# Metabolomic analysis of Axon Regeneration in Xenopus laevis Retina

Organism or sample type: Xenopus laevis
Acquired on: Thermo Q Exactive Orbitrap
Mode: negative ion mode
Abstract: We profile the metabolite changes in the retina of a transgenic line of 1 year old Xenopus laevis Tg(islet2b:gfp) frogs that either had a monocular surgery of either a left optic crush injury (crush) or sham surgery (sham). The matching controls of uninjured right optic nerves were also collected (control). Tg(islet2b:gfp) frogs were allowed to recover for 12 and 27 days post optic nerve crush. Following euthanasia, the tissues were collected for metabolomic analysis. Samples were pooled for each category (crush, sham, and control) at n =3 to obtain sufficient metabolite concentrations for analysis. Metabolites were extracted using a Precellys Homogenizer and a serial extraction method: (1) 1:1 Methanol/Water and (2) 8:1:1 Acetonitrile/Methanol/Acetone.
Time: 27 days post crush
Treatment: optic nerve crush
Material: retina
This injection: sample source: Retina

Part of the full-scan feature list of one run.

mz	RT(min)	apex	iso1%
199.8045	1.91	9.3e5	2
134.8650	1.91	2.2e5	-
162.8383	1.93	1.3e5	-
80.9736	1.95	2.5e5	-
172.0872	1.97	7.8e6	-
208.0642	1.97	7.1e5	10
134.8651	2.02	1.4e5	-
91.0024	2.09	4.7e6	2
132.8668	2.11	2.1e6	-
221.8002	2.11	7.1e5	1
225.7956	2.11	4.5e5	-
190.9279	2.11	1.7e5	3
123.9010	2.11	1.6e5	-
223.7980	2.12	1.0e6	-
91.0024	2.14	1.9e6	-
91.0024	2.16	5.2e6	-
134.8642	2.21	2.3e6	-
138.8591	2.21	1.3e5	-
91.0024	2.23	4.1e6	6
132.8668	2.23	3.0e6	-
136.8620	2.23	7.0e5	-
160.8412	2.23	6.3e5	-
162.8383	2.23	5.8e5	-
165.0004	2.23	2.0e5	4
172.0872	2.25	1.8e7	10
91.0023	2.25	1.3e7	0
112.9844	2.25	3.3e6	-
218.0932	2.25	2.3e6	12
134.8644	2.25	1.3e6	-
134.8650	2.25	8.0e5	-
155.8733	2.25	7.6e5	1
214.1346	2.25	3.9e5	13
186.1031	2.25	3.7e5	11
200.1188	2.25	3.0e5	13
391.1892	2.25	2.1e5	22
164.8354	2.25	1.9e5	-
173.0844	2.25	1.8e5	11
80.9736	2.26	4.6e5	1
91.0024	2.28	1.2e7	0
286.0811	2.28	8.4e5	13
162.8383	2.28	3.7e5	-
256.0495	2.28	2.2e5	10
82.9529	2.28	1.9e5	-
197.8074	2.30	2.3e6	-
195.8103	2.30	1.7e6	2
199.8045	2.30	1.1e6	2
208.0643	2.30	9.5e5	10
91.0024	2.32	7.6e6	0
112.9844	2.32	2.8e6	-
112.9844	2.37	2.6e6	-
112.9844	2.42	2.2e6	-
91.0024	2.42	2.0e6	-
80.9736	2.42	2.7e5	-
91.0024	2.45	2.3e6	-
173.0906	2.49	1.6e6	4
218.0932	2.49	1.5e6	12
214.1346	2.49	3.7e5	13
186.1031	2.49	3.2e5	13
201.8016	2.49	3.1e5	-
200.1189	2.49	3.0e5	13
391.1893	2.49	1.6e5	25
193.8150	2.49	1.4e5	-
112.9844	2.52	2.2e6	-
132.8668	2.52	9.2e5	-
91.0024	2.58	5.4e6	-
132.8668	2.58	3.2e6	-
134.8642	2.58	2.5e6	-
286.0811	2.58	8.8e5	12
136.8620	2.58	7.3e5	-
256.0495	2.58	4.6e5	12
160.8412	2.58	4.4e5	3
235.0835	2.58	4.0e5	11
82.9528	2.58	3.0e5	-
157.8715	2.58	2.3e5	1
165.0004	2.58	1.6e5	-
186.1031	2.58	1.5e5	-
138.8591	2.58	1.4e5	-
187.8604	2.58	1.4e5	-
164.8353	2.58	1.4e5	-
91.0024	2.59	3.5e6	2
223.7980	2.59	1.2e6	-
221.8002	2.59	9.8e5	1
225.7955	2.59	5.4e5	-
123.9010	2.59	3.1e5	1
136.8610	2.59	2.0e5	-
190.9279	2.59	1.7e5	4
227.7936	2.59	1.3e5	4
134.8643	2.61	6.5e5	-
91.0024	2.70	6.5e6	3
80.9736	2.70	3.4e5	-
91.0024	2.72	8.7e6	2
134.8644	2.72	3.3e6	-
221.8003	2.72	7.7e5	-
212.9788	2.72	2.9e5	-
123.9010	2.72	2.3e5	-
165.0005	2.72	1.7e5	-
138.8592	2.72	1.7e5	-
84.9499	2.72	1.6e5	-
205.8394	2.72	1.4e5	-
207.8364	2.72	1.4e5	-
